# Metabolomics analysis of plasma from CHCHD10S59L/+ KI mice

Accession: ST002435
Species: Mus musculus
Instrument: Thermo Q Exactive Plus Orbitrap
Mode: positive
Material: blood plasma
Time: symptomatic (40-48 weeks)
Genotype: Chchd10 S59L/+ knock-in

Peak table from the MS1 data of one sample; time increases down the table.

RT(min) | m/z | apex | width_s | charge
6.25 | 266.056 | 1.1e6 | 2 | 1
6.25 | 170.118 | 6.4e5 | 1 | -
6.25 | 141.066 | 5.3e5 | 3 | 1
6.25 | 143.082 | 4.0e5 | 1 | -
6.25 | 113.071 | 3.4e5 | 1 | -
6.25 | 118.066 | 4.6e5 | 2 | -
6.25 | 559.333 | 4.2e5 | 3 | 1
6.26 | 70.066 | 3.7e5 | 38 | -
6.26 | 278.038 | 3.1e5 | 5 | -
6.27 | 346.026 | 2.0e6 | 5 | 1
6.27 | 149.060 | 4.3e5 | 3 | 1
6.27 | 442.354 | 3.5e5 | 3 | 1
6.27 | 549.989 | 3.2e5 | 5 | 1
6.27 | 517.374 | 2.9e5 | 3 | 1
6.28 | 288.218 | 7.1e5 | 3 | 1
6.28 | 482.001 | 3.3e5 | 5 | 1
6.29 | 149.060 | 4.4e5 | 3 | 1
6.29 | 389.200 | 5.7e5 | 3 | 1
6.29 | 248.126 | 5.4e5 | 6 | 1
6.29 | 118.066 | 6.8e5 | 5 | -
6.29 | 186.161 | 4.0e5 | 3 | -
6.29 | 394.217 | 3.2e5 | 3 | 1
6.30 | 366.276 | 3.5e5 | 2 | 1
6.31 | 577.413 | 8.7e5 | 2 | 1
6.31 | 289.101 | 6.8e5 | 3 | 1
6.31 | 123.100 | 3.2e5 | 17 | -
6.32 | 362.242 | 1.0e6 | 2 | 1
6.32 | 312.108 | 3.5e5 | 3 | -
6.32 | 323.234 | 3.1e5 | 3 | 1
6.32 | 173.165 | 4.8e5 | 2 | -
6.32 | 295.202 | 4.5e5 | 2 | 1
6.32 | 59.061 | 4.1e5 | 22 | -
6.33 | 252.075 | 5.4e5 | 3 | 1
6.33 | 317.184 | 4.6e5 | 3 | 1
6.33 | 239.174 | 3.1e5 | 4 | -
6.33 | 181.109 | 4.7e5 | 2 | -
6.33 | 282.230 | 1.5e6 | 2 | 1
6.33 | 83.061 | 1.4e6 | 14 | -
6.33 | 158.118 | 7.0e5 | 3 | 1
6.33 | 111.056 | 4.2e5 | 3 | -
6.33 | 196.145 | 3.4e5 | 2 | -
6.33 | 139.988 | 3.1e5 | 6 | -
6.34 | 113.071 | 1.0e6 | 2 | 1
6.34 | 158.964 | 1.2e6 | 1 | -
6.34 | 143.082 | 5.4e5 | 2 | -
6.34 | 479.303 | 4.1e5 | 3 | 1
6.34 | 200.054 | 3.5e5 | 2 | -
6.34 | 95.061 | 3.4e5 | 2 | -
6.34 | 82.946 | 3.0e5 | 2 | -
6.35 | 230.064 | 1.4e6 | 2 | -
6.35 | 182.986 | 8.2e5 | 33 | 1
6.35 | 305.094 | 7.8e5 | 2 | -
6.35 | 61.041 | 6.2e5 | 15 | -
6.35 | 86.061 | 5.9e5 | 21 | -
6.35 | 223.989 | 4.9e5 | 29 | -
6.35 | 211.069 | 4.6e5 | 3 | -
6.35 | 150.128 | 4.5e5 | 26 | -
6.35 | 124.087 | 4.4e5 | 36 | -
6.35 | 141.959 | 4.3e5 | 33 | -
6.35 | 85.065 | 4.3e5 | 2 | -
6.35 | 129.103 | 3.9e5 | 2 | -
6.35 | 104.071 | 3.6e5 | 39 | -
6.35 | 81.046 | 3.5e5 | 3 | -
6.35 | 62.061 | 3.4e5 | 2 | -
6.35 | 218.920 | 3.0e5 | 10 | -
6.35 | 80.949 | 9.4e5 | 2 | -
6.35 | 114.092 | 5.9e5 | 18 | -
6.35 | 158.154 | 4.0e5 | 28 | -
6.35 | 173.092 | 3.5e5 | 2 | -
6.35 | 130.123 | 2.9e5 | 2 | -
6.36 | 172.134 | 3.4e5 | 37 | -
6.37 | 88.076 | 1.8e6 | 38 | -
6.37 | 158.964 | 1.2e6 | 2 | -
6.37 | 172.170 | 6.8e5 | 2 | 1
6.37 | 74.061 | 5.2e5 | 57 | -
6.37 | 130.159 | 4.2e5 | 26 | -
6.37 | 195.123 | 2.9e5 | 30 | -
6.37 | 223.142 | 5.4e5 | 4 | 1
6.38 | 176.129 | 5.1e5 | 3 | -
6.39 | 83.061 | 1.4e6 | 24 | -
6.39 | 389.200 | 6.1e5 | 4 | 1
6.39 | 139.988 | 2.9e5 | 21 | -
6.41 | 237.158 | 3.0e5 | 4 | 1
6.42 | 347.232 | 7.0e5 | 1 | 1
6.42 | 170.118 | 5.9e5 | 2 | -
6.42 | 80.949 | 5.2e5 | 3 | -
6.42 | 143.082 | 4.6e5 | 1 | -
6.42 | 210.111 | 4.2e5 | 1 | -
6.42 | 325.249 | 3.8e5 | 1 | -
6.42 | 97.040 | 3.6e5 | 3 | -
6.42 | 125.071 | 3.3e5 | 1 | -
6.43 | 618.440 | 8.5e5 | 3 | 1
6.43 | 423.230 | 3.2e5 | 4 | -
6.44 | 543.428 | 1.5e6 | 3 | 1
6.46 | 301.213 | 4.2e5 | 5 | 1
6.47 | 288.171 | 3.2e5 | 3 | 1
6.48 | 111.092 | 2.9e5 | 6 | -
6.49 | 150.078 | 3.9e5 | 4 | -
6.49 | 337.261 | 3.4e5 | 2 | 1
6.49 | 246.207 | 1.2e6 | 4 | 1
6.49 | 408.323 | 6.6e5 | 5 | 1
6.49 | 352.260 | 3.6e5 | 4 | 1
6.50 | 74.097 | 1.4e6 | 36 | -
6.51 | 128.071 | 1.8e6 | 68 | -
6.51 | 112.076 | 5.3e5 | 31 | -
6.52 | 61.041 | 4.9e5 | 11 | -
6.52 | 545.444 | 1.2e6 | 5 | 1
6.53 | 449.373 | 6.0e5 | 3 | 1
6.53 | 427.391 | 4.5e5 | 3 | 1
6.54 | 87.092 | 3.5e5 | 5 | -
6.54 | 215.176 | 4.2e5 | 4 | -
6.54 | 114.092 | 5.0e5 | 10 | -
6.54 | 112.076 | 5.0e5 | 7 | -
6.54 | 115.087 | 4.3e5 | 4 | -
6.55 | 336.263 | 7.2e5 | 5 | -
6.56 | 210.111 | 9.3e5 | 1 | -
6.56 | 170.118 | 7.2e5 | 1 | -
6.57 | 314.281 | 1.4e6 | 3 | 1
6.58 | 312.042 | 8.3e5 | 7 | -
6.58 | 618.440 | 6.9e5 | 3 | 1
6.59 | 185.165 | 1.5e6 | 3 | 1
6.59 | 273.218 | 4.4e5 | 3 | 1
6.60 | 634.435 | 8.6e5 | 4 | 1
6.60 | 579.429 | 5.6e5 | 3 | 1
6.61 | 210.111 | 1.1e6 | 1 | -
6.61 | 347.232 | 7.3e5 | 1 | 1
6.61 | 325.250 | 6.7e5 | 1 | -
6.61 | 246.207 | 1.5e6 | 3 | 1
6.63 | 168.114 | 3.4e5 | 3 | -
6.63 | 423.230 | 3.1e5 | 4 | 1
6.64 | 116.108 | 1.2e6 | 4 | 1
6.64 | 61.041 | 4.5e5 | 2 | -
6.66 | 545.444 | 1.0e6 | 4 | 1
6.66 | 90.977 | 3.8e5 | 8 | -
6.66 | 325.250 | 6.2e5 | 2 | 1
6.66 | 210.111 | 6.1e5 | 1 | -
6.66 | 170.118 | 5.9e5 | 1 | -
6.66 | 104.108 | 3.9e5 | 3 | -
6.66 | 143.082 | 3.8e5 | 1 | -
6.66 | 114.067 | 3.8e5 | 15 | -
6.66 | 97.040 | 3.3e5 | 3 | -
6.66 | 210.161 | 3.1e5 | 2 | -
6.67 | 61.041 | 4.5e5 | 7 | -
6.68 | 360.227 | 1.0e6 | 5 | 1
6.68 | 249.160 | 4.4e5 | 4 | 1
6.68 | 86.061 | 5.5e5 | 14 | -
6.69 | 72.082 | 1.0e6 | 35 | -
6.69 | 567.239 | 1.0e6 | 5 | 1
6.69 | 172.095 | 9.9e5 | 5 | 1
6.69 | 421.341 | 1.1e6 | 2 | 1
6.70 | 399.359 | 6.6e5 | 3 | 1
6.70 | 126.067 | 2.9e5 | 3 | -
6.70 | 226.046 | 1.2e6 | 3 | 1
6.71 | 136.076 | 2.1e6 | 4 | 1
6.71 | 165.055 | 2.0e6 | 4 | 1
6.71 | 147.044 | 4.4e5 | 4 | 1
6.71 | 123.045 | 9.1e5 | 4 | 1
6.71 | 119.050 | 7.3e5 | 4 | 1
6.71 | 325.250 | 5.4e5 | 1 | -
6.72 | 437.315 | 6.8e5 | 2 | 1
6.72 | 242.020 | 5.4e5 | 2 | -
6.73 | 124.087 | 3.1e5 | 3 | -
6.73 | 363.205 | 9.3e5 | 1 | 1
6.73 | 579.429 | 5.5e5 | 3 | 1
6.73 | 325.250 | 3.6e5 | 1 | -
6.75 | 257.994 | 1.4e6 | 4 | 1
6.75 | 123.928 | 3.2e5 | 1 | -
6.77 | 79.990 | 3.2e5 | 2 | -
6.77 | 61.041 | 4.4e5 | 5 | -
6.78 | 543.736 | 1.5e6 | 6 | -
6.78 | 459.775 | 1.1e6 | 6 | -
6.78 | 630.691 | 7.9e5 | 6 | 1
6.78 | 629.696 | 2.9e5 | 5 | -
6.79 | 123.928 | 1.2e6 | 4 | -
6.79 | 216.064 | 7.4e5 | 8 | 1
6.79 | 276.872 | 3.5e5 | 14 | -
6.79 | 796.617 | 1.9e6 | 6 | -
6.79 | 798.615 | 6.7e5 | 6 | -
6.80 | 462.767 | 1.4e6 | 6 | 1
6.80 | 210.883 | 1.0e6 | 6 | -
6.80 | 109.917 | 3.8e5 | 5 | -
6.80 | 378.806 | 3.2e5 | 4 | -
6.81 | 294.844 | 1.9e6 | 6 | 1
6.81 | 274.874 | 1.7e6 | 14 | 1
6.81 | 208.014 | 1.4e6 | 6 | 1
6.81 | 280.819 | 9.6e5 | 3 | -
6.81 | 526.759 | 7.8e5 | 11 | 1
6.81 | 714.653 | 7.1e5 | 6 | -
6.81 | 313.853 | 6.9e5 | 1 | -
6.81 | 442.797 | 6.5e5 | 12 | -
6.81 | 114.893 | 6.4e5 | 3 | -
6.81 | 190.912 | 5.9e5 | 14 | -
6.81 | 282.817 | 5.8e5 | 3 | -
6.81 | 188.069 | 5.8e5 | 8 | -
6.81 | 363.205 | 4.8e5 | 1 | -
6.81 | 358.836 | 4.5e5 | 6 | -
6.81 | 532.704 | 4.5e5 | 3 | -
6.81 | 627.698 | 4.5e5 | 5 | -
6.81 | 610.721 | 3.6e5 | 10 | -
6.81 | 444.795 | 3.2e5 | 4 | -
6.81 | 534.702 | 3.2e5 | 3 | -
6.81 | 376.808 | 1.9e6 | 6 | -
6.81 | 461.773 | 4.4e5 | 6 | -
6.82 | 293.849 | 6.8e5 | 6 | -
6.82 | 795.620 | 6.7e5 | 6 | -
6.82 | 797.619 | 3.5e5 | 6 | -
6.82 | 528.757 | 3.4e5 | 10 | -
6.83 | 123.928 | 1.1e6 | 2 | -
6.85 | 86.061 | 4.5e5 | 5 | -
6.85 | 83.061 | 6.9e5 | 2 | -
6.85 | 61.041 | 3.7e5 | 1 | -
6.86 | 74.097 | 3.9e5 | 4 | -
6.89 | 482.326 | 3.3e5 | 3 | -
6.89 | 123.928 | 4.3e5 | 2 | -
6.89 | 61.041 | 4.2e5 | 3 | -
6.90 | 74.097 | 5.3e5 | 2 | -
6.90 | 409.284 | 1.6e6 | 3 | 1
6.90 | 766.578 | 3.5e5 | 3 | 1
6.91 | 83.061 | 1.3e6 | 4 | -
6.91 | 371.328 | 6.2e5 | 4 | 1
6.91 | 480.310 | 4.7e5 | 4 | 1
6.91 | 830.573 | 5.1e5 | 4 | 1
6.92 | 114.032 | 2.0e6 | 5 | 1
6.92 | 104.053 | 4.4e5 | 2 | -
6.92 | 61.041 | 4.0e5 | 3 | -
6.92 | 363.205 | 3.6e5 | 2 | -
6.93 | 58.066 | 4.3e5 | 3 | -
6.93 | 821.592 | 4.1e5 | 4 | 1
6.94 | 225.971 | 1.5e6 | 5 | -
6.94 | 104.053 | 7.7e5 | 2 | -
6.94 | 820.588 | 7.5e5 | 3 | -
6.94 | 114.092 | 4.4e5 | 15 | -
6.94 | 838.634 | 2.9e5 | 4 | -
6.95 | 77.080 | 6.9e5 | 6 | -
6.95 | 795.612 | 6.4e5 | 4 | -
6.95 | 58.066 | 4.0e5 | 4 | -
6.95 | 152.148 | 3.0e5 | 4 | -
6.96 | 846.540 | 2.0e6 | 5 | 1
6.96 | 122.097 | 1.4e6 | 1 | -
6.96 | 133.032 | 1.1e6 | 6 | 1
6.96 | 83.061 | 7.9e5 | 2 | -
6.96 | 104.053 | 6.9e5 | 3 | -
6.96 | 86.061 | 5.4e5 | 7 | -
6.96 | 837.621 | 3.4e5 | 7 | -
6.96 | 531.428 | 8.5e5 | 5 | 1
6.98 | 125.000 | 4.8e5 | 5 | -
6.98 | 122.097 | 1.4e6 | 2 | -
6.98 | 478.294 | 1.2e6 | 4 | 1
6.98 | 792.593 | 8.8e5 | 3 | 1
6.99 | 796.588 | 1.6e6 | 3 | 1
6.99 | 828.554 | 3.9e5 | 4 | 1
6.99 | 88.076 | 1.1e6 | 11 | -
6.99 | 805.559 | 5.8e5 | 6 | -
6.99 | 61.041 | 5.0e5 | 3 | -
6.99 | 834.545 | 3.1e5 | 3 | 1
7.01 | 74.097 | 6.3e5 | 7 | -
7.01 | 112.896 | 8.1e5 | 6 | -
7.02 | 106.087 | 1.9e6 | 47 | -
7.02 | 83.061 | 1.0e6 | 4 | -
7.02 | 804.556 | 1.1e6 | 6 | -
7.02 | 260.186 | 4.9e5 | 5 | -
7.02 | 72.082 | 3.8e5 | 4 | -
7.02 | 492.250 | 3.0e5 | 4 | 1
7.03 | 454.294 | 1.7e6 | 4 | 1
7.03 | 98.985 | 5.0e5 | 7 | -
7.03 | 826.599 | 4.6e5 | 4 | 1
7.04 | 850.575 | 2.1e6 | 4 | 1
7.04 | 768.593 | 2.2e6 | 3 | 1
7.04 | 61.041 | 4.1e5 | 2 | -
7.05 | 818.512 | 1.6e6 | 3 | 1
7.05 | 88.076 | 1.1e6 | 1 | -
7.06 | 74.097 | 6.5e5 | 3 | -
7.06 | 237.087 | 5.5e5 | 7 | 1
7.06 | 72.082 | 4.2e5 | 2 | -
7.07 | 816.647 | 1.0e6 | 5 | -
7.07 | 744.592 | 2.9e5 | 4 | 1
7.07 | 838.575 | 4.8e5 | 4 | 1
7.08 | 799.607 | 6.1e5 | 4 | -
7.08 | 74.097 | 5.6e5 | 2 | -
7.08 | 817.652 | 4.5e5 | 5 | -
7.08 | 742.577 | 3.6e5 | 4 | 1
7.08 | 768.557 | 2.9e5 | 4 | 1
7.08 | 88.076 | 1.1e6 | 2 | -
7.08 | 834.587 | 1.1e6 | 4 | 1
7.08 | 86.061 | 5.3e5 | 7 | -
7.09 | 798.603 | 1.1e6 | 5 | -
7.10 | 832.572 | 4.6e5 | 4 | -
7.11 | 122.097 | 1.4e6 | 10 | -
7.11 | 112.076 | 6.9e5 | 38 | -
7.11 | 287.197 | 3.0e5 | 4 | -
7.11 | 61.041 | 4.8e5 | 11 | -
7.12 | 125.000 | 2.1e6 | 2 | -
7.12 | 144.066 | 1.6e6 | 18 | -
7.13 | 98.985 | 2.0e6 | 4 | -
7.13 | 118.087 | 1.9e6 | 1 | -
7.13 | 798.566 | 7.0e5 | 3 | 1
7.13 | 158.118 | 2.9e5 | 12 | -
7.13 | 132.102 | 1.6e6 | 9 | -
7.13 | 83.061 | 1.1e6 | 2 | -
7.13 | 173.092 | 8.5e5 | 8 | -
7.14 | 171.149 | 5.1e5 | 11 | -
7.14 | 786.032 | 3.9e5 | 1 | -
7.14 | 770.609 | 8.1e5 | 3 | 1
7.14 | 814.566 | 4.3e5 | 2 | -
7.14 | 787.193 | 3.4e5 | 2 | 1
7.15 | 820.525 | 1.6e6 | 2 | 1
7.15 | 223.989 | 5.6e5 | 24 | -
7.15 | 240.233 | 7.7e5 | 3 | -
7.15 | 151.116 | 6.7e5 | 5 | -
7.16 | 381.252 | 1.7e6 | 2 | 1
7.17 | 770.572 | 1.6e6 | 4 | 1
7.17 | 828.613 | 4.5e5 | 7 | -
7.17 | 282.280 | 3.0e5 | 8 | -
7.17 | 810.544 | 1.3e6 | 2 | 1
7.17 | 98.985 | 1.8e6 | 1 | -
7.17 | 83.061 | 1.1e6 | 6 | -
7.18 | 795.516 | 3.9e5 | 3 | -
7.18 | 761.127 | 3.1e5 | 4 | 1
7.19 | 170.118 | 3.6e5 | 2 | -
7.19 | 621.310 | 3.7e5 | 5 | -
7.20 | 106.087 | 1.5e6 | 5 | -
7.20 | 760.032 | 3.8e5 | 4 | -
7.20 | 215.085 | 3.3e5 | 4 | -
7.21 | 140.011 | 2.9e5 | 2 | -
7.21 | 583.354 | 5.7e5 | 4 | -
7.22 | 149.100 | 1.1e6 | 35 | -
7.22 | 147.085 | 6.8e5 | 24 | -
7.22 | 759.108 | 3.1e5 | 3 | -
7.22 | 758.025 | 6.5e5 | 3 | 1
7.22 | 172.133 | 3.6e5 | 31 | -
7.22 | 58.065 | 3.3e5 | 3 | -
7.23 | 185.077 | 6.7e5 | 5 | -
7.23 | 826.599 | 1.3e6 | 3 | 1
7.23 | 166.087 | 5.4e5 | 2 | -
7.23 | 808.031 | 4.4e5 | 2 | 2
7.23 | 759.135 | 4.3e5 | 3 | 1
7.23 | 822.603 | 3.6e5 | 3 | -
7.23 | 843.597 | 3.6e5 | 5 | -
7.24 | 744.593 | 1.9e6 | 2 | 1
7.24 | 820.551 | 1.0e6 | 3 | 1
7.24 | 856.572 | 1.0e6 | 3 | 1
7.24 | 104.108 | 4.6e5 | 5 | -
7.24 | 814.598 | 3.5e5 | 3 | -
7.24 | 177.095 | 3.3e5 | 4 | -
7.24 | 144.066 | 1.6e6 | 51 | -
7.24 | 824.583 | 7.0e5 | 5 | 1
7.24 | 786.535 | 4.0e5 | 4 | -
7.24 | 830.593 | 3.3e5 | 3 | -
7.24 | 844.607 | 3.2e5 | 6 | 1
7.24 | 192.139 | 3.1e5 | 5 | -
7.25 | 794.511 | 8.5e5 | 3 | -
7.25 | 86.061 | 6.8e5 | 5 | -
7.25 | 842.594 | 6.4e5 | 5 | -
7.25 | 840.579 | 3.8e5 | 5 | 1
7.26 | 72.082 | 3.8e5 | 4 | -
7.26 | 784.527 | 3.5e5 | 3 | -
7.26 | 748.585 | 7.7e5 | 4 | 1
7.26 | 832.572 | 6.4e5 | 4 | -
7.26 | 782.513 | 3.7e5 | 2 | -
7.26 | 106.087 | 1.6e6 | 12 | -
7.26 | 823.570 | 4.5e5 | 5 | -
7.27 | 74.097 | 6.1e5 | 3 | -
7.27 | 72.082 | 4.1e5 | 3 | -
7.27 | 88.076 | 1.2e6 | 11 | -
7.27 | 754.539 | 3.6e5 | 3 | -
7.28 | 854.532 | 1.5e6 | 4 | 1
7.28 | 822.566 | 8.2e5 | 7 | -
7.28 | 83.061 | 1.1e6 | 3 | -
7.29 | 838.534 | 1.8e6 | 4 | 1
7.29 | 770.512 | 1.8e6 | 3 | 1
7.29 | 122.925 | 3.5e5 | 9 | -
7.30 | 837.523 | 3.3e5 | 5 | -
7.30 | 730.541 | 1.7e6 | 4 | 1
7.30 | 355.202 | 4.7e5 | 3 | 1
7.31 | 400.795 | 7.4e5 | 4 | 2
7.31 | 852.515 | 5.0e5 | 5 | 1
7.31 | 858.588 | 4.7e5 | 4 | 1
7.31 | 718.577 | 3.1e5 | 6 | -
7.31 | 796.553 | 1.7e6 | 4 | 1
7.31 | 836.519 | 5.8e5 | 5 | -
7.32 | 98.985 | 4.5e5 | 1 | -
7.32 | 721.596 | 3.8e5 | 3 | -
7.32 | 399.787 | 3.6e5 | 4 | 2
7.33 | 812.547 | 1.0e6 | 5 | 1
7.34 | 720.592 | 8.0e5 | 3 | -
7.34 | 132.102 | 1.5e6 | 4 | -
7.34 | 786.567 | 9.8e5 | 4 | 1
7.34 | 784.587 | 7.5e5 | 7 | -
7.34 | 802.561 | 8.0e5 | 4 | 1
7.34 | 138.055 | 4.4e5 | 4 | -
7.34 | 784.551 | 2.9e5 | 6 | 1
7.35 | 88.076 | 1.2e6 | 5 | -
7.35 | 83.061 | 8.7e5 | 2 | 1
7.35 | 838.565 | 4.9e5 | 12 | -
7.35 | 72.082 | 4.9e5 | 7 | -
7.35 | 720.556 | 7.2e5 | 3 | 1
7.35 | 391.789 | 5.0e5 | 8 | 2
7.35 | 74.061 | 3.9e5 | 11 | -
7.36 | 132.102 | 1.8e6 | 1 | -
7.36 | 74.097 | 6.4e5 | 6 | -
